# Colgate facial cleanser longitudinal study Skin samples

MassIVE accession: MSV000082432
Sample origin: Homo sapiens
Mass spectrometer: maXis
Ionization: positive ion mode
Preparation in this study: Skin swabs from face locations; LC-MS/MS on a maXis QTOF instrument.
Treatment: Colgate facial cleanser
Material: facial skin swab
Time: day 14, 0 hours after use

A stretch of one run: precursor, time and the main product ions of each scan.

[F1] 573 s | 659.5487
122.104 = 80, 124.088 = 58, 137.133 = 65, 141.170 = 56, 169.090 = 58, 171.118 = 78, 177.151 = 89, 203.132 = 146, 204.128 = 66, 231.156 = 59,
246.240 = 108, 250.210 = 70, 251.181 = 66, 273.244 = 71, 281.247 = 1000, 282.252 = 206, 296.265 = 66, 307.267 = 52, 309.275 = 60, 380.178 = 54,
407.315 = 60, 458.365 = 72, 547.231 = 55, 638.432 = 66, 640.590 = 54, 656.517 = 150, 657.003 = 55, 657.521 = 249

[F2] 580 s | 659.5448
117.091 = 94, 124.088 = 85, 141.166 = 89, 188.079 = 116, 192.022 = 73, 197.229 = 121, 204.139 = 159, 232.107 = 67, 245.217 = 85, 251.093 = 84,
253.214 = 301, 254.220 = 202, 267.232 = 84, 273.227 = 116, 281.250 = 1000, 282.245 = 174, 309.285 = 111, 319.199 = 104, 326.269 = 133, 343.265 = 138,
413.366 = 79, 425.303 = 94, 486.397 = 82, 599.433 = 101, 604.530 = 72, 656.487 = 118, 657.562 = 84, 657.642 = 72

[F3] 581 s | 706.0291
99.080 = 42, 101.096 = 92, 115.075 = 146, 115.112 = 649, 116.114 = 40, 117.091 = 729, 118.094 = 37, 159.138 = 50, 173.153 = 1000, 174.156 = 106,
175.132 = 679, 176.138 = 55, 231.162 = 30, 231.195 = 195, 232.190 = 38, 233.175 = 433, 234.179 = 74, 291.216 = 200, 292.220 = 44, 349.258 = 142,
407.299 = 67, 465.343 = 57, 523.384 = 32

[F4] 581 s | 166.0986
165.098 = 117, 165.428 = 57, 166.097 = 1000, 166.126 = 281

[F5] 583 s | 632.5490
99.044 = 205, 160.093 = 211, 186.085 = 156, 253.216 = 434, 254.218 = 260, 267.233 = 297, 281.246 = 1000, 282.241 = 159, 283.080 = 52, 283.240 = 98,
295.274 = 266, 298.267 = 180, 307.150 = 131, 309.221 = 147, 310.289 = 104, 343.227 = 131, 357.169 = 281, 371.264 = 153, 373.200 = 135, 392.150 = 98,
571.494 = 125, 585.381 = 98, 590.595 = 98, 615.526 = 138, 615.589 = 64, 616.586 = 67, 632.541 = 560

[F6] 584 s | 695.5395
191.186 = 32, 275.147 = 30, 293.306 = 17, 307.264 = 29, 311.298 = 22, 347.141 = 25, 351.179 = 20, 367.270 = 38, 395.394 = 29, 423.402 = 21,
435.326 = 27, 453.430 = 19, 553.428 = 30, 619.548 = 11, 635.031 = 14, 637.479 = 23, 678.307 = 15, 692.501 = 18, 692.557 = 30, 692.610 = 14,
693.479 = 30, 693.560 = 44, 695.539 = 1000

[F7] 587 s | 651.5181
123.119 = 47, 125.069 = 33, 216.090 = 52, 216.158 = 9, 238.943 = 37, 252.227 = 28, 282.293 = 30, 297.344 = 13, 306.208 = 17, 326.218 = 23,
367.274 = 20, 385.180 = 26, 475.369 = 22, 480.302 = 21, 483.201 = 44, 580.394 = 15, 608.404 = 14, 612.523 = 35, 613.537 = 16, 614.549 = 54,
635.962 = 15, 648.456 = 61, 649.196 = 46, 649.502 = 60, 649.711 = 35, 651.514 = 1000

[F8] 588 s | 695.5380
157.121 = 88, 159.136 = 72, 173.095 = 103, 199.175 = 122, 269.239 = 65, 310.855 = 59, 311.299 = 63, 311.326 = 75, 345.184 = 54, 377.267 = 88,
421.272 = 65, 425.323 = 50, 427.284 = 57, 447.186 = 101, 477.223 = 75, 487.328 = 68, 531.081 = 76, 533.335 = 56, 541.938 = 63, 570.256 = 85,
586.470 = 54, 608.020 = 100, 666.397 = 91, 676.657 = 63, 692.480 = 51, 692.553 = 51, 693.564 = 145, 695.548 = 1000

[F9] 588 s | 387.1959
157.083 = 153, 183.058 = 165, 225.149 = 168, 241.104 = 168, 269.167 = 150, 294.292 = 110, 313.304 = 196, 328.163 = 95, 385.290 = 266, 387.200 = 1000

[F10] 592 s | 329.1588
108.057 = 626, 187.148 = 393, 207.124 = 1000, 215.887 = 467, 223.090 = 561, 245.068 = 514, 309.277 = 813, 327.137 = 299, 327.185 = 458

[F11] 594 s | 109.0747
98.950 = 593, 99.023 = 39, 109.074 = 1000

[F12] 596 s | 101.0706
82.941 = 45, 101.071 = 1000
